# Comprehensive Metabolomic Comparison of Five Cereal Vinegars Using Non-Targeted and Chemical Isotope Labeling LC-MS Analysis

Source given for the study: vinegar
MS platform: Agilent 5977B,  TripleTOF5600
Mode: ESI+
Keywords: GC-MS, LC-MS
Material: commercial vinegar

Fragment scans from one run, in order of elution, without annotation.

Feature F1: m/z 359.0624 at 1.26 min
strong (>30%): 120.956 180.973 201.924 301.015 303.022 304.852 322.862
medium (5-30%): 102.939 129.103 138.966 162.960 219.934 224.883 250.117 281.847
weak (<5%): 110.979 176.989 183.928 212.995 219.926 223.000 224.901 241.859

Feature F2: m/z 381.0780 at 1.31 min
strong (>30%): 156.041 168.053 264.143 292.136
medium (5-30%): 118.098 138.051 157.044 169.038 292.111

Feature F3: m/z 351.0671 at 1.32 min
strong (>30%): 118.084 351.071
medium (5-30%): 70.069 84.084 108.043 119.089 138.053 158.061 188.096 215.083 234.088 234.096 234.119 259.097
weak (<5%): 58.067 72.080 149.071 218.106 234.167 267.138

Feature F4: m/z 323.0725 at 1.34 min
strong (>30%): 116.067 118.088 206.094 323.068
medium (5-30%): 72.083 86.058 95.061 112.073 140.067 158.085 183.065 190.115 288.153 305.087
weak (<5%): 70.073

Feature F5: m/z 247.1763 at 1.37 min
strong (>30%): 72.083 118.087
medium (5-30%): 55.058 58.068 70.068 112.088 130.099
weak (<5%): 56.053 57.060 59.076 71.052 84.046 84.082 116.071 130.051 148.061 158.092 175.118 188.094 229.120

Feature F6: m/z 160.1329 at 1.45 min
strong (>30%): 58.068 60.084 160.132
medium (5-30%): 59.075 133.077
weak (<5%): 55.056 56.053 57.035 57.049 57.889 59.052 59.901 65.040 70.067 73.065 77.041 80.051 84.082 92.051 100.112 102.056 106.066 119.059 131.061

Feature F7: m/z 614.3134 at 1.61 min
strong (>30%): 244.128 483.214
medium (5-30%): 70.067 130.048 147.077 181.096 227.102 240.097 241.113 256.173 257.119 258.110 275.140 276.144 277.148 337.152 400.231 465.217
weak (<5%): 84.047 101.069 129.068 169.130 185.125 191.079 195.075 197.128 209.085 214.111 223.072 231.131 241.081 286.179 294.148 318.162 329.197 466.213

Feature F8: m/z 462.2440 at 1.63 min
strong (>30%): 215.139
medium (5-30%): 70.067 116.070 162.055
weak (<5%): 55.058 72.083 98.063 130.052 141.096 143.081 147.077 169.129 176.126 194.093 212.098 230.104 244.115 251.119 251.146 251.162 262.115 267.098 313.090 331.097 331.189 444.171

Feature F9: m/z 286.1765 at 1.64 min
strong (>30%): 70.067 169.134
medium (5-30%): 72.082 132.102 197.127 286.178
weak (<5%): 55.058 68.052 72.050 84.046 86.098 112.077 122.060 124.070 128.064 138.057 150.052 170.091 184.111 187.106 189.116 189.125 196.093 199.095 211.140 227.091 240.170 243.088 268.082 271.083

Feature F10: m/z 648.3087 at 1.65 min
strong (>30%): 258.133 276.144 294.155
medium (5-30%): 132.102 212.128 230.139 248.150 355.162
weak (<5%): 86.098 88.040 130.049 143.058 144.101 147.075 161.068 181.096 209.092 210.112 220.080 275.267 648.307

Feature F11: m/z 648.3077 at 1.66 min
strong (>30%): 258.133 276.143 294.154
medium (5-30%): 230.139 248.150
weak (<5%): 86.097 88.039 132.102 143.058 144.101 147.077 210.112 212.127 220.079 355.159

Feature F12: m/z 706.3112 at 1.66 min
strong (>30%): 86.098 132.102 265.091 706.304
medium (5-30%): 97.028 115.039 211.061 229.070 246.134 264.148 276.146 311.138 393.113 396.185 397.130 528.225
weak (<5%): 133.049 149.043 157.052 247.076 277.144 294.156 352.125 352.155 361.115 378.170 412.175 413.167 413.188 423.195 443.187 483.204 574.254 574.282 660.231 660.280

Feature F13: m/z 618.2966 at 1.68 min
strong (>30%): 86.098 132.101 200.129 228.123 246.133 264.146
medium (5-30%): 147.076 169.086 181.097 209.097 215.137 218.137 226.119 278.082 348.135 355.160 358.177 396.175 396.189 528.218 600.245 618.293
weak (<5%): 130.052 131.062 174.107 203.097 208.101 223.121 229.073 265.097 278.103 323.127 337.152 469.211 528.244 600.110

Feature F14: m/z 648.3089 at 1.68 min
strong (>30%): 258.133 276.144 294.156
medium (5-30%): 132.103 230.140 355.159
weak (<5%): 86.098 88.042 130.051 143.063 144.101 147.077 161.069 210.111 212.122 212.130 215.134 227.099 229.099 245.110 248.142 248.153 259.083 275.264 281.151 347.186 352.115 365.098 365.142 463.194 499.212 516.195 517.170 517.244 550.197 630.228

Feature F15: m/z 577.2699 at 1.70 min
strong (>30%): 258.132 276.144 294.153
medium (5-30%): 212.125 230.138 248.154 559.256
weak (<5%): 70.067 86.100 97.025 116.072 130.049 132.100 143.056 144.107 208.093 209.087 210.122 215.135 217.089 223.113 227.108 228.124 245.112 246.128 248.144 264.136 277.099 307.081 311.115 330.165 351.172 361.130 369.187 379.158 388.109

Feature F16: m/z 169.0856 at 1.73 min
strong (>30%): 55.057 69.035
medium (5-30%): 53.006 73.065 101.065 105.051
weak (<5%): 58.044 77.039 151.093 169.084

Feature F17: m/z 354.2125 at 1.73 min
strong (>30%): 86.098 132.103
medium (5-30%): 174.089 192.101
weak (<5%): 69.071 87.046 107.048 136.038 136.078 147.081 188.106 191.093 192.065 205.106 207.117 253.120 264.122 264.142 310.176 336.113 336.145

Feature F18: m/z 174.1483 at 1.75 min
strong (>30%): 58.068 60.083 174.148
medium (5-30%): 55.058 59.076 69.071 70.067 73.067
weak (<5%): 55.021 56.055 57.036 59.051 59.897 61.013 69.036 77.040 82.065 84.080 85.030 85.089 86.060 97.065 98.101 102.057 114.126 130.066 146.061

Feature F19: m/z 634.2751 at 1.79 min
strong (>30%): 279.135
medium (5-30%): 70.068 280.138 634.267
weak (<5%): 173.094 182.081 207.086 209.093 233.135 247.111 337.148 357.175 616.273

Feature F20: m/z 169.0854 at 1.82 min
strong (>30%): 55.056 69.035
medium (5-30%): 73.067 121.080 151.090 151.119 169.083
weak (<5%): 53.041 54.036 67.046 95.039 96.083 101.064 108.073 122.085

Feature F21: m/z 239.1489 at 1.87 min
strong (>30%): 55.057 73.067
medium (5-30%): 57.037 75.046 147.103 193.098 239.146
weak (<5%): 56.971 68.052 70.068 73.035 74.038 79.057 82.065 87.048 91.054 107.065 109.079 110.070 116.949 128.071 131.006 132.073 135.093 136.079 137.071 149.110 161.071 161.108 164.071 165.072 165.104 182.080 195.102 221.105 221.136

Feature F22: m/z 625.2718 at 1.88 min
strong (>30%): 310.129 328.139
medium (5-30%): 166.085 264.121 292.119
weak (<5%): 120.082 132.081 155.077 161.065 178.086 209.103 213.121 216.109 244.098 244.130 246.114 276.088 282.137 336.155 350.128 357.206 413.174 571.219

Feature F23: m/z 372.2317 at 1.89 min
strong (>30%): 70.067 173.090 174.094
medium (5-30%): 71.069 72.082 73.086 121.067 171.151 172.153 198.116 200.150 207.083 240.117 251.968 267.001 267.998 336.146 354.147 354.165 354.209 356.073
weak (<5%): 55.057 73.047 93.069 104.070 120.079 150.071 187.106 199.144 214.090 216.089 239.182 264.117 266.985 269.979 336.121

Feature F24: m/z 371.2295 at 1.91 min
strong (>30%): 70.066 173.091
medium (5-30%): 72.082 171.149 187.106 250.969 266.999
weak (<5%): 55.056 73.049 86.096 120.080 121.084 166.085 199.143 248.986 265.024 281.044 287.136 353.157 355.080

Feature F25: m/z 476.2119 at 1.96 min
strong (>30%): 120.081 166.086 249.083 250.086
medium (5-30%): 232.153 249.286
weak (<5%): 72.083 93.068 103.057 131.050 136.041 149.054 150.063 152.027 152.040 154.050 176.091 203.108 209.098 214.135 231.072 232.095 232.167 234.083 248.301 250.114 250.167 412.124 440.166

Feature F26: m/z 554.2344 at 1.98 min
strong (>30%): 292.120 310.130 328.141
medium (5-30%): 120.082 132.083 166.087 178.087 246.112 264.125
weak (<5%): 130.066 143.061 144.081 156.082 161.071 162.093 198.090 202.091 228.102 244.098 274.108 282.132 282.144

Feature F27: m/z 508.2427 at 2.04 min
strong (>30%): 508.238
medium (5-30%): 70.067 136.076 141.102 159.078 165.056 169.096 173.089 182.080 193.097 239.103 270.140 291.171 327.161 340.152 393.171 411.191 424.203 462.232 490.238
weak (<5%): 166.087 187.074 224.090 232.099 262.073 306.101 309.140 322.130 327.178 333.147 343.158 350.132 379.165 436.222 454.206 490.189

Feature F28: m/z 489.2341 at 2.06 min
strong (>30%): 70.067 116.070 181.097 209.090 324.155
medium (5-30%): 84.046 120.080 166.043 166.083 213.124 217.114 226.125 227.111 245.112 260.143 271.170 306.147 354.127 358.130 435.237 471.146 471.267 489.232
weak (<5%): 178.092 191.004 195.120 213.109 219.077 227.091 231.141 291.096 292.173 310.192 357.189 374.154 405.226

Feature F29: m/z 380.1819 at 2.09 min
strong (>30%): 70.068 171.110 283.131 380.187
medium (5-30%): 74.062 91.059 95.059 110.069 136.078 147.045 163.037 165.050 181.093 182.080 199.104 204.064 208.098 217.115 219.136 247.109 258.128 290.098 293.112 362.124 362.141 362.161 362.186
weak (<5%): 100.075 130.047 193.097 204.090 217.154 229.106 230.055 250.098 265.125

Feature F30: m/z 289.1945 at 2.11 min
strong (>30%): 72.083 73.086 86.098 87.101 186.168
medium (5-30%): 55.058 56.060 69.074 70.068 70.079 130.062 158.080 169.082 185.166 189.129 190.123 194.083 199.099 213.160 214.165 257.098
weak (<5%): 57.061 69.046 84.080 91.052 112.079 131.064 132.065 157.086 171.155 172.104 211.087 243.084 245.102 256.092 258.101
